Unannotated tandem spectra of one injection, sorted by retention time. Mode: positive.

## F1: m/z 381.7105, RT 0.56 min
381.709(41) | 373.200(41) | 367.206(27) | 364.684(33) | 343.235(39) | 300.178(27) | 292.128(68) | 291.174(38) | 283.153(23) | 275.103(26) | 257.164(26) | 257.125(37) | 240.136(83) | 239.150(112) | 216.142(26) | 215.139(184) | 181.097(132) | 147.044(89) | 137.079(78) | 136.075(1000) | 129.102(256) | 129.065(49) | 128.081(27) | 119.049(112) | 101.071(36) | 91.054(112) | 84.080(77) | 84.044(54)

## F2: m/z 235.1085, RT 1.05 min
235.110(817) | 231.125(27) | 217.100(106) | 208.121(53) | 207.113(583) | 199.177(34) | 199.150(30) | 195.149(38) | 195.073(27) | 189.107(76) | 187.081(52) | 181.131(34) | 178.128(30) | 162.093(165) | 161.081(27) | 160.075(72) | 156.078(68) | 147.113(40) | 144.081(85) | 137.078(34) | 132.082(46) | 121.084(181) | 120.081(1000) | 110.073(57) | 105.068(30) | 91.054(64) | 87.054(72) | 86.096(44)

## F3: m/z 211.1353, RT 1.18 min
183.145(83) | 183.112(41) | 169.126(45) | 169.095(66) | 168.132(34) | 167.094(59) | 166.125(55) | 166.087(123) | 158.108(69) | 157.107(153) | 156.073(64) | 155.156(62) | 154.079(95) | 140.080(39) | 138.130(78) | 129.115(78) | 121.086(94) | 120.080(1000) | 119.074(41) | 115.086(64) | 114.091(95) | 112.086(217) | 99.055(39) | 98.051(66) | 93.066(41) | 84.075(42) | 82.061(49) | 81.028(60)

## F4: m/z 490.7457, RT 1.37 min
488.252(29) | 361.690(86) | 361.189(410) | 360.688(1000) | 341.182(35) | 303.156(24) | 289.159(21) | 261.123(45) | 245.128(32) | 244.131(39) | 229.157(21) | 176.118(23) | 129.102(56) | 116.071(131) | 110.071(87) | 84.082(25)

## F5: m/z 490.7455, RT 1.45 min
488.248(44) | 361.691(101) | 361.190(446) | 360.688(1000) | 341.185(33) | 261.125(41) | 245.130(64) | 244.129(73) | 229.154(33) | 217.136(24) | 176.120(31) | 166.063(25) | 129.102(105) | 120.081(45) | 116.070(137) | 110.072(128) | 84.081(41) | 84.045(29)

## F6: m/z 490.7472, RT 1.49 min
488.251(46) | 361.690(78) | 361.190(421) | 360.689(1000) | 341.180(45) | 303.156(26) | 289.154(22) | 261.125(53) | 245.129(62) | 244.129(78) | 217.134(29) | 176.119(29) | 129.103(70) | 120.080(36) | 116.071(114) | 110.071(98) | 84.080(36) | 84.043(24)

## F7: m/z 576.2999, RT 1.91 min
576.300(456) | 573.315(77) | 500.239(57) | 468.746(51) | 468.245(128) | 428.213(119) | 420.221(141) | 419.720(304) | 405.721(55) | 363.178(136) | 345.167(45) | 331.161(99) | 315.172(179) | 314.171(1000) | 266.125(299) | 259.137(55) | 249.099(97) | 245.129(142) | 235.119(186) | 217.120(380) | 213.123(46) | 207.123(79) | 166.061(55) | 155.092(212) | 120.081(107) | 110.071(328) | 101.071(60) | 84.044(49)

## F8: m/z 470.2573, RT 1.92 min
468.279(29) | 452.248(79) | 397.185(24) | 245.130(115) | 244.129(1000) | 229.152(34) | 229.100(26) | 227.087(94) | 209.130(96) | 199.090(43) | 182.136(35) | 181.134(392) | 181.098(44) | 163.121(25) | 153.139(42) | 151.087(43) | 147.077(112) | 139.086(25) | 130.048(50) | 129.102(22) | 123.091(33) | 110.069(45) | 86.096(31)

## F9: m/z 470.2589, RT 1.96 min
468.286(21) | 452.251(44) | 245.186(143) | 245.133(99) | 244.129(1000) | 229.157(21) | 229.101(25) | 227.086(40) | 210.131(21) | 209.128(98) | 199.090(33) | 182.136(26) | 181.133(280) | 163.123(34) | 153.140(43) | 147.075(118) | 130.050(48) | 123.092(21) | 86.096(142)

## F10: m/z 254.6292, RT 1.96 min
253.073(102) | 238.132(140) | 232.120(111) | 227.112(1000) | 226.123(115) | 209.100(121) | 200.090(102) | 199.115(430) | 199.090(207) | 196.107(207) | 194.108(99) | 187.096(102) | 179.086(99) | 177.051(121) | 173.026(121) | 168.089(115) | 167.132(115) | 166.106(121) | 164.110(105) | 156.078(150) | 141.068(207) | 136.080(143) | 120.080(245) | 112.078(146) | 110.071(685) | 86.094(287) | 85.050(153) | 84.044(984)

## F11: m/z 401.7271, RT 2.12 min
396.261(159) | 338.847(45) | 300.210(38) | 299.208(244) | 282.183(55) | 281.198(90) | 271.214(43) | 266.168(38) | 261.124(110) | 247.145(45) | 245.133(102) | 244.129(1000) | 233.129(100) | 227.103(171) | 200.140(48) | 183.149(58) | 183.115(47) | 182.130(50) | 181.133(82) | 155.118(61) | 147.076(376) | 136.075(289) | 130.049(159) | 129.102(209) | 110.070(44) | 101.106(47) | 84.080(533) | 84.045(46)

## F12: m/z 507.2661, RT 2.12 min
507.266(1000) | 488.291(22) | 439.242(21) | 434.719(22) | 434.211(29) | 420.212(31) | 395.204(38) | 385.684(25) | 377.191(43) | 371.691(25) | 360.684(22) | 266.162(100) | 248.151(27) | 245.169(53) | 244.165(337) | 240.133(26) | 226.154(56) | 217.131(31) | 155.092(36) | 147.112(48) | 138.066(29) | 130.087(30) | 129.101(119) | 120.080(28) | 111.073(25) | 110.071(536) | 101.107(22) | 84.080(107)

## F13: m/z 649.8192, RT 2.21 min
649.821(658) | 647.274(59) | 617.821(41) | 542.270(50) | 541.764(88) | 494.239(46) | 493.738(85) | 493.240(227) | 413.159(116) | 388.668(46) | 388.169(61) | 363.179(79) | 349.160(93) | 315.175(170) | 314.171(1000) | 310.142(37) | 285.102(160) | 266.123(71) | 235.118(130) | 221.104(139) | 218.119(46) | 217.118(343) | 207.125(57) | 193.108(82) | 181.096(38) | 155.092(48) | 110.071(120) | 84.045(40)

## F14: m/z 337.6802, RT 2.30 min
268.166(50) | 261.124(150) | 245.132(81) | 244.130(1000) | 233.129(207) | 227.103(112) | 171.113(165) | 147.076(211) | 144.122(42) | 143.118(746) | 136.076(110) | 130.050(158) | 84.044(79)

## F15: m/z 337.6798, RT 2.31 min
268.166(54) | 261.123(145) | 245.133(95) | 244.130(1000) | 234.131(21) | 233.129(207) | 227.102(108) | 171.113(167) | 147.076(206) | 144.121(43) | 143.118(710) | 136.075(123) | 130.050(173) | 120.081(30) | 115.086(30) | 84.044(75)

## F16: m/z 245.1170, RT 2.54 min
245.117(1000) | 218.129(22) | 217.123(108) | 200.097(14) | 172.104(73) | 170.089(13) | 155.068(24) | 154.066(529) | 153.058(91) | 148.068(27) | 131.040(24) | 126.073(17) | 125.066(13) | 121.078(23) | 120.074(347) | 105.066(16) | 103.048(20) | 98.056(63) | 86.093(12)

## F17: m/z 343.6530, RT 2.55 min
311.137(100) | 294.112(27) | 243.097(30) | 230.126(90) | 229.121(1000) | 217.101(75) | 216.102(42) | 215.103(59) | 214.099(348) | 213.127(36) | 211.114(27) | 197.077(93) | 186.108(116) | 185.137(107) | 183.124(59) | 169.084(213) | 157.084(92) | 156.072(227) | 155.060(85) | 154.077(29) | 142.076(287) | 127.069(112) | 120.062(88) | 118.067(27) | 116.054(100) | 113.053(37) | 112.070(122) | 86.083(152)

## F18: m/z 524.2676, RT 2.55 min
524.267(51) | 425.215(56) | 410.225(71) | 409.222(263) | 382.234(28) | 381.232(125) | 326.161(46) | 313.150(143) | 312.147(903) | 311.170(71) | 310.168(390) | 296.153(26) | 229.122(33) | 215.107(95) | 214.133(34) | 213.129(245) | 211.115(35) | 198.104(109) | 197.100(1000) | 186.141(23) | 185.138(224) | 183.122(26) | 170.112(69) | 169.109(720) | 120.063(26) | 116.053(275) | 86.084(138)

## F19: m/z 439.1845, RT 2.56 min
439.185(713) | 327.130(51) | 326.129(333) | 325.152(78) | 324.149(574) | 296.162(34) | 230.102(38) | 229.099(371) | 212.095(94) | 211.093(1000) | 184.108(51) | 183.105(539) | 126.024(29) | 116.042(231) | 98.037(48) | 86.075(346)

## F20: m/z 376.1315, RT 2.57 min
376.132(335) | 279.101(24) | 246.072(22) | 245.069(198) | 230.101(107) | 229.099(1000) | 218.083(27) | 217.081(235) | 132.070(23) | 121.054(33) | 120.051(394) | 116.043(22) | 103.029(24) | 86.075(78)

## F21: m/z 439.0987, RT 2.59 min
439.098(619) | 342.090(24) | 327.067(52) | 326.064(330) | 325.088(81) | 324.086(541) | 296.104(38) | 230.057(31) | 229.054(355) | 213.066(75) | 212.054(112) | 211.052(1000) | 185.083(27) | 184.071(49) | 183.069(458) | 126.000(31) | 116.020(205) | 98.016(38) | 87.061(20) | 86.058(326)

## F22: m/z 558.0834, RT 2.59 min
361.036(229) | 360.034(1000) | 296.068(23) | 264.027(44) | 263.024(271) | 199.057(36) | 171.074(39) | 125.999(22)

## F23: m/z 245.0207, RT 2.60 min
245.021(1000) | 218.041(13) | 217.039(84) | 172.037(64) | 155.008(28) | 154.006(424) | 152.998(38) | 148.011(19) | 137.010(15) | 130.992(21) | 125.018(14) | 121.030(29) | 120.028(598) | 103.008(19) | 98.017(102)

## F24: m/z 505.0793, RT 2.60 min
277.034(29) | 249.050(129) | 230.057(113) | 230.012(224) | 229.054(1000) | 226.019(58) | 212.994(28) | 136.016(181) | 86.058(82)

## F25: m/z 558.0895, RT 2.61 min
362.043(24) | 361.041(247) | 360.038(1000) | 296.070(25) | 264.030(38) | 263.026(242) | 199.059(38) | 171.076(35)

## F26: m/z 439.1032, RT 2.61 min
439.104(611) | 342.093(111) | 328.079(54) | 327.072(63) | 326.067(405) | 325.093(96) | 324.090(480) | 310.084(42) | 231.068(29) | 230.058(41) | 229.056(447) | 213.070(112) | 212.057(80) | 211.054(1000) | 197.044(46) | 185.085(66) | 184.072(53) | 183.072(531) | 169.065(47) | 155.016(43) | 136.017(36) | 125.999(51) | 120.028(115) | 116.021(257) | 110.025(38) | 98.018(46) | 87.063(42) | 86.059(409)

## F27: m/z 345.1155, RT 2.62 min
331.077(21) | 330.095(27) | 319.113(35) | 261.056(30) | 252.076(94) | 251.074(855) | 234.052(63) | 233.070(34) | 230.090(55) | 229.085(632) | 224.090(59) | 223.087(510) | 217.083(82) | 211.079(45) | 206.065(48) | 183.092(62) | 179.083(34) | 178.079(319) | 166.010(62) | 138.024(54) | 116.035(340) | 111.041(66) | 110.037(1000) | 95.031(29) | 86.070(284)

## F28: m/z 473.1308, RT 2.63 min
473.131(62) | 376.109(62) | 245.053(111) | 230.088(128) | 229.085(1000) | 218.070(24) | 217.067(164) | 120.044(77)

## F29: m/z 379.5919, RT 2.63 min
345.081(124) | 344.076(757) | 342.079(81) | 326.071(198) | 316.070(147) | 269.084(88) | 268.084(578) | 247.057(87) | 246.057(141) | 245.053(877) | 229.049(422) | 228.038(92) | 227.033(720) | 219.081(156) | 218.070(137) | 217.067(990) | 199.047(239) | 194.064(156) | 183.057(193) | 171.060(451) | 169.083(87) | 169.045(143) | 143.074(671) | 141.059(113) | 120.043(561) | 118.050(1000) | 102.023(550) | 84.018(301)

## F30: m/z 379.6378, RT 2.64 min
345.124(101) | 344.119(774) | 342.118(80) | 326.113(211) | 316.109(132) | 269.120(77) | 268.115(483) | 247.089(82) | 246.085(127) | 245.082(760) | 244.083(118) | 229.075(398) | 227.061(644) | 218.097(132) | 217.094(885) | 199.072(259) | 194.087(93) | 183.078(143) | 171.081(433) | 169.103(86) | 169.067(133) | 143.091(561) | 141.076(174) | 120.059(482) | 118.064(1000) | 102.036(581) | 86.081(84) | 84.028(217)

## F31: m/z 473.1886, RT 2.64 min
473.189(66) | 376.153(65) | 246.085(21) | 245.083(123) | 230.115(114) | 229.112(1000) | 218.099(26) | 217.094(171) | 120.058(70) | 86.081(27)

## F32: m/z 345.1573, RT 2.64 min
330.131(25) | 324.170(31) | 319.154(45) | 279.095(49) | 252.106(76) | 251.104(1000) | 241.076(26) | 234.079(40) | 231.109(22) | 230.114(54) | 229.112(626) | 224.118(89) | 223.114(502) | 217.115(79) | 211.104(42) | 206.093(41) | 183.114(77) | 178.100(307) | 176.048(28) | 166.031(118) | 148.050(89) | 138.037(25) | 117.051(23) | 116.049(666) | 111.054(50) | 110.051(952) | 86.081(359) | 83.046(33)

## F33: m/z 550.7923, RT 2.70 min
399.203(37) | 366.221(34) | 365.218(165) | 360.194(39) | 338.225(29) | 337.224(121) | 263.139(90) | 252.135(39) | 245.129(70) | 240.171(28) | 236.147(21) | 235.145(162) | 231.117(113) | 230.114(1000) | 217.133(123) | 213.087(91) | 183.150(87) | 155.081(159) | 137.078(26) | 136.075(240) | 133.061(39) | 127.087(42) | 120.081(41)

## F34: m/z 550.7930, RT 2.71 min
399.202(35) | 366.222(40) | 365.219(171) | 360.193(38) | 338.228(29) | 337.224(127) | 263.140(87) | 252.135(39) | 245.129(78) | 240.172(24) | 236.148(25) | 235.144(182) | 231.117(120) | 230.114(1000) | 217.134(106) | 213.088(80) | 183.150(89) | 155.081(151) | 137.079(26) | 136.076(242) | 133.061(38) | 127.087(47) | 120.081(39) | 116.070(33) | 86.097(23)

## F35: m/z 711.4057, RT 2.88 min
584.332(50) | 583.325(173) | 497.317(54) | 496.313(252) | 475.791(64) | 455.264(61) | 427.273(54) | 397.245(178) | 345.185(163) | 344.182(1000) | 342.183(86) | 326.172(51) | 298.177(267) | 296.195(74) | 280.165(57) | 245.128(98) | 230.113(59) | 229.119(103) | 227.104(207) | 217.134(85) | 199.108(322) | 197.130(110) | 195.113(57) | 171.114(117) | 169.134(118) | 120.080(120) | 86.096(122) | 84.044(74)

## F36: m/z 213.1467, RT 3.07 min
213.146(1000) | 204.019(13) | 185.071(30) | 178.127(13) | 172.080(11) | 168.141(16) | 162.091(18) | 138.135(25) | 130.068(20) | 119.001(23) | 99.063(20) | 96.044(24) | 87.102(13) | 84.079(18)

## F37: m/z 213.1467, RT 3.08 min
213.146(1000) | 210.130(25) | 209.065(23) | 198.771(15) | 185.169(49) | 185.070(25) | 180.088(24) | 173.053(27) | 166.065(28) | 155.079(29) | 141.124(42) | 138.124(20) | 132.961(31) | 130.001(36) | 99.063(16) | 94.066(50) | 86.096(44)

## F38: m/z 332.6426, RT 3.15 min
319.657(382) | 319.148(333) | 301.128(676) | 292.090(343) | 287.175(392) | 276.108(353) | 273.138(853) | 270.119(569) | 261.112(1000) | 261.033(343) | 248.131(382) | 243.017(343) | 237.038(343) | 225.106(373) | 223.085(579) | 210.091(412) | 206.058(686) | 200.065(627) | 186.097(323) | 186.035(373) | 183.146(686) | 178.062(539) | 171.072(392) | 169.098(441) | 142.064(323) | 120.081(902) | 116.067(618) | 86.096(569)

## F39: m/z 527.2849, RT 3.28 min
300.140(90) | 299.139(314) | 272.146(43) | 271.144(397) | 264.159(38) | 230.157(28) | 229.155(183) | 201.075(120) | 200.070(1000) | 185.050(40) | 172.075(89) | 166.086(47) | 145.064(33) | 120.081(60)

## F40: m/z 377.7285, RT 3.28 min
375.698(156) | 360.178(138) | 345.176(111) | 334.181(111) | 320.151(111) | 316.208(297) | 315.209(970) | 298.132(111) | 287.210(892) | 245.137(129) | 245.081(117) | 244.130(919) | 242.171(243) | 227.101(282) | 210.109(135) | 196.135(144) | 188.143(448) | 183.096(132) | 182.085(111) | 175.133(204) | 174.127(1000) | 170.136(138) | 169.133(522) | 148.080(180) | 147.077(285) | 130.048(294) | 120.078(120) | 84.045(198)

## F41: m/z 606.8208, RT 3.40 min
595.326(49) | 594.321(107) | 583.322(57) | 472.244(105) | 399.208(49) | 389.191(43) | 375.189(52) | 366.210(60) | 365.220(316) | 344.188(46) | 337.224(125) | 252.134(96) | 245.125(67) | 231.119(97) | 230.114(1000) | 217.130(123) | 213.088(118) | 205.099(47) | 194.123(47) | 183.149(59) | 158.098(49) | 155.083(147) | 137.079(115) | 136.075(659) | 133.058(42) | 127.089(53) | 119.047(40) | 86.096(61)

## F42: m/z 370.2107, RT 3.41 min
302.132(104) | 301.130(646) | 275.139(21) | 274.137(116) | 273.136(1000) | 255.124(23) | 242.138(30) | 241.157(23) | 230.159(75) | 229.155(699) | 211.144(89) | 207.061(38) | 206.056(315) | 188.047(57) | 183.148(135) | 179.065(30) | 178.061(438) | 160.052(86) | 132.103(39) | 86.097(112)

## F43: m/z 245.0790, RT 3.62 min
245.081(1000) | 237.098(231) | 229.108(346) | 218.141(192) | 217.251(308) | 217.125(487) | 213.054(218) | 211.144(218) | 201.849(269) | 201.111(308) | 181.127(308) | 181.044(269) | 180.020(244) | 157.998(180) | 155.075(308) | 154.077(859) | 153.067(474) | 149.028(244) | 140.953(256) | 134.068(231) | 131.046(295) | 129.103(372) | 126.078(320) | 120.083(936) | 113.057(269) | 110.104(398) | 106.081(269) | 98.059(256)

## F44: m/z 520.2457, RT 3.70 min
520.244(1000) | 498.489(53) | 464.712(42) | 464.209(317) | 463.706(403) | 463.185(59) | 463.161(51) | 450.699(37) | 415.091(32) | 414.688(33) | 397.143(38) | 363.683(48) | 357.156(32) | 335.094(35) | 308.080(36) | 303.133(32) | 298.080(32) | 288.132(38) | 282.108(35) | 280.038(33) | 273.161(38) | 249.155(78) | 247.063(34) | 166.018(32) | 150.120(31) | 136.076(80) | 120.082(51) | 86.096(71)

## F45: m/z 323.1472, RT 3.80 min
323.146(1000) | 321.239(33) | 317.103(35) | 315.810(35) | 301.133(23) | 285.113(37) | 280.189(119) | 264.118(36) | 254.105(27) | 252.074(28) | 251.146(58) | 224.085(26) | 220.886(23) | 200.086(38) | 197.127(32) | 195.079(35) | 194.083(31) | 187.018(25) | 184.064(32) | 179.927(36) | 168.079(21) | 154.040(37) | 147.080(28) | 133.039(25) | 125.037(22) | 120.079(21) | 91.051(31) | 84.958(53)

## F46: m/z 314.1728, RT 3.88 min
314.174(1000) | 312.096(89) | 308.125(96) | 303.104(121) | 289.108(103) | 285.213(82) | 255.064(89) | 242.087(145) | 241.106(106) | 228.089(160) | 218.144(74) | 206.056(78) | 201.047(74) | 200.162(85) | 199.030(138) | 196.090(106) | 189.065(96) | 188.075(177) | 184.073(160) | 181.098(135) | 164.017(74) | 137.111(167) | 131.048(96) | 120.083(216) | 118.067(78) | 110.073(121) | 97.064(106) | 82.067(131)

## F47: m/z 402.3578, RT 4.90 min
402.362(722) | 400.160(47) | 370.360(68) | 361.898(47) | 357.000(56) | 354.861(47) | 352.935(63) | 345.011(50) | 321.166(52) | 286.914(68) | 285.103(77) | 284.266(273) | 283.263(1000) | 282.082(63) | 270.699(47) | 253.938(59) | 245.937(50) | 240.998(68) | 228.118(59) | 210.075(47) | 184.977(56) | 164.929(54) | 147.032(52) | 102.090(59) | 95.080(52) | 86.095(45) | 84.071(52) | 74.933(47)

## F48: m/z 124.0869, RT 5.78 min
124.087(1000) | 83.064(126)

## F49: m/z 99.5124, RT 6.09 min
98.009(260) | 97.009(1000) | 96.008(92) | 88.004(347)

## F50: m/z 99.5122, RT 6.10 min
99.509(173) | 97.009(1000) | 88.005(236)

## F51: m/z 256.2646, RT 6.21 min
256.267(1000) | 253.919(79) | 252.950(76) | 252.873(99) | 251.921(145) | 233.902(73) | 215.888(73) | 206.181(49) | 203.879(86) | 194.877(86) | 189.009(63) | 172.976(56) | 168.152(76) | 133.970(214) | 132.965(56) | 130.087(69) | 116.970(36) | 85.103(112)

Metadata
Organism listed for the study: Escherichia coli
Acquired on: maXis 4G
Preparation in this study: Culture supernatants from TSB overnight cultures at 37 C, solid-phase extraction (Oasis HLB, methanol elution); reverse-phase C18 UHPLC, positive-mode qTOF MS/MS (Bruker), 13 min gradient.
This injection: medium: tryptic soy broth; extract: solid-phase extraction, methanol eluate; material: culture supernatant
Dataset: AMG Bloom Attack
Tags: bacteria, cultures, bloom
Accession: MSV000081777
